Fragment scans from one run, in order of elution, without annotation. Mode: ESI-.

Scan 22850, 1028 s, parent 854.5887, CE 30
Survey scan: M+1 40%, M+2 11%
281.249; 100
311.296; 31
772.586; 31
295.264; 11
309.281; 11
282.253; 8
508.343; 5
140.012; 4
281.208; 3
297.280; 3
283.265; 3
773.593; 3
231.087; 2
196.038; 2
311.339; 2
841.076; 2

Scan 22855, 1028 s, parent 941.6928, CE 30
141.017; 100
785.658; 27
663.272; 10
136.140; 9
484.908; 9
189.204; 9

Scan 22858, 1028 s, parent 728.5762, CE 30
281.249; 100
279.234; 10
464.315; 8
282.253; 6
446.307; 4
267.233; 4
283.266; 4
255.234; 3
530.013; 3
182.869; 3
464.478; 2
163.066; 2

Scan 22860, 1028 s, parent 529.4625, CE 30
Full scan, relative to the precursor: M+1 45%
529.463; 100
407.250; 13
303.117; 13
74.020; 12

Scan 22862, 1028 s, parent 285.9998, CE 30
59.014; 100
207.821; 20
185.840; 16

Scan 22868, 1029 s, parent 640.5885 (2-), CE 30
580.567; 100
581.577; 20
843.916; 14
158.626; 13
337.741; 12
434.831; 12
583.935; 12
173.025; 12
318.757; 11
136.799; 11

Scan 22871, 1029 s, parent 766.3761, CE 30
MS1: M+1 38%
141.016; 100
173.046; 24
143.035; 20
508.904; 19
142.022; 16
504.004; 15
197.037; 15
450.868; 14
206.174; 14
235.184; 14
213.017; 13
92.090; 13
215.094; 12

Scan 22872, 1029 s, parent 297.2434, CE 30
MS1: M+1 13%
297.243; 100
138.085; 4

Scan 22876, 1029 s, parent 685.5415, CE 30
625.591; 100
624.585; 41
382.365; 10
383.372; 7
623.581; 7
395.375; 6
253.218; 5
576.565; 4
394.371; 4
577.566; 4
254.220; 3
339.336; 3
380.356; 3
255.253; 3
607.584; 3
544.563; 3
311.319; 2
357.775; 2
201.085; 2
151.014; 2

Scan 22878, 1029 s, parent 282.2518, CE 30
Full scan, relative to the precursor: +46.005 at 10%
282.252; 100
201.888; 7
68.882; 7

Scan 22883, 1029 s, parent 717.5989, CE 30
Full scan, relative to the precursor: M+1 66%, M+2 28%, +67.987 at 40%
269.249; 100
466.331; 9
270.252; 8
448.320; 4

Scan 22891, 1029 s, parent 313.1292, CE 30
59.014; 100

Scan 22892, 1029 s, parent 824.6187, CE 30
281.249; 100
295.264; 72
742.577; 39
824.622; 21
478.330; 7
282.252; 7
464.317; 6
743.579; 5
296.269; 4
460.324; 3
140.012; 3
201.077; 3
309.284; 2
196.041; 2
446.308; 2

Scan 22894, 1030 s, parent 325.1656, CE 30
325.166; 100
126.993; 77
69.058; 63

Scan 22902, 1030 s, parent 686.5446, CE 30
626.597; 100
625.591; 41
395.371; 14
624.585; 12
383.372; 11
382.366; 9
254.221; 8
384.373; 7
253.217; 6
394.369; 6
340.337; 5
590.580; 5
381.358; 5
188.867; 4
228.132; 4

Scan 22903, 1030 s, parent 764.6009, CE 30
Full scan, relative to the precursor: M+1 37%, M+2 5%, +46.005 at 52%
141.017; 100
764.597; 6
622.581; 4
139.007; 4

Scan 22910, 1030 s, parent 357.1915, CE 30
59.014; 100
143.071; 76
357.189; 63
87.009; 53

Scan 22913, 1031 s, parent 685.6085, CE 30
625.592; 100
624.587; 13
383.372; 11
395.373; 9
382.368; 8
623.582; 7
253.218; 7
626.597; 6
394.367; 6
254.220; 5
589.574; 4
340.330; 4
339.326; 4
577.568; 3
381.356; 3
607.577; 3
593.570; 3
380.354; 2

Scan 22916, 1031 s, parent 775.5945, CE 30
282.251; 100
281.249; 57
283.258; 50
312.300; 25
313.303; 25
311.298; 24
749.380; 18
148.953; 18
284.256; 16
742.055; 16
127.103; 13
114.847; 12

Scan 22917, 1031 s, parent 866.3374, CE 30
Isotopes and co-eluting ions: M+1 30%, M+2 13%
100.934; 100
243.088; 80
243.124; 62
243.158; 48
158.976; 39
241.109; 38
241.071; 33
168.041; 26

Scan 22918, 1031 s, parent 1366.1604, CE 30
281.249; 100
295.264; 42
743.579; 37
742.576; 36
282.252; 28
296.268; 13
478.329; 7
744.584; 4
479.336; 4
460.323; 3
464.313; 3

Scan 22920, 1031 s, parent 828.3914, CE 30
121.029; 100
281.249; 45
282.255; 26
169.087; 23
279.232; 23
480.823; 21
251.045; 20

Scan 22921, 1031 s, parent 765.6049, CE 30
141.017; 100
623.583; 7
142.021; 7
747.459; 5
765.609; 4
469.686; 3
158.929; 3

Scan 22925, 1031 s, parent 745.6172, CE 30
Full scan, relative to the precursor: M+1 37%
121.029; 100
281.248; 85
282.252; 81
623.582; 62
283.257; 28
122.033; 17
622.578; 13
296.268; 13
297.271; 9
295.264; 8
481.349; 7
624.585; 6
480.343; 6
284.259; 5
575.559; 4
462.329; 2
380.354; 2
298.276; 2
463.344; 2

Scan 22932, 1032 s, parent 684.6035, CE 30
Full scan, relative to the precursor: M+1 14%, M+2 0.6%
625.591; 100
624.586; 20
383.372; 10
382.366; 8
395.373; 8
623.581; 7
253.216; 6
394.369; 5
340.330; 4
339.326; 4
607.581; 4
254.219; 4
626.597; 4
381.357; 4
589.573; 3
577.567; 2
593.570; 2

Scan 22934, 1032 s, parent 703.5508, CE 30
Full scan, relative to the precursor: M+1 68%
78.919; 100
80.917; 91
622.587; 57
545.060; 51
409.204; 50
109.134; 50
148.826; 45

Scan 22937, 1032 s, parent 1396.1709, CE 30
281.249; 100
311.296; 34
772.586; 33
773.592; 28
282.252; 25
312.300; 7
508.344; 7
295.266; 4
281.209; 3
309.282; 3
281.189; 2
267.235; 2
196.038; 2

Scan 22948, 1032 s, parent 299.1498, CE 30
299.152; 100
59.014; 100
217.004; 74
87.009; 60

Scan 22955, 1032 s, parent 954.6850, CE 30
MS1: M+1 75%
141.017; 100
812.657; 34
145.978; 27
195.992; 26

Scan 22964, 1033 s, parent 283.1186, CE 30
71.884; 100

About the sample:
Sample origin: Caenorhabditis elegans
Acquired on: Thermo Orbitrap ID-X Tribrid
Sample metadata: method: negative mode lipidomics, C18; genotype: wild type; material: whole worms (day 1 adults); time: day 1 adult; medium: NGM plates with OP50, 51 mM NaCl; chromatography: Reversed phase; Thermo Accucore Vanquish C18+ UHPLC (100 x 2.1mm, 1.5um)
Title: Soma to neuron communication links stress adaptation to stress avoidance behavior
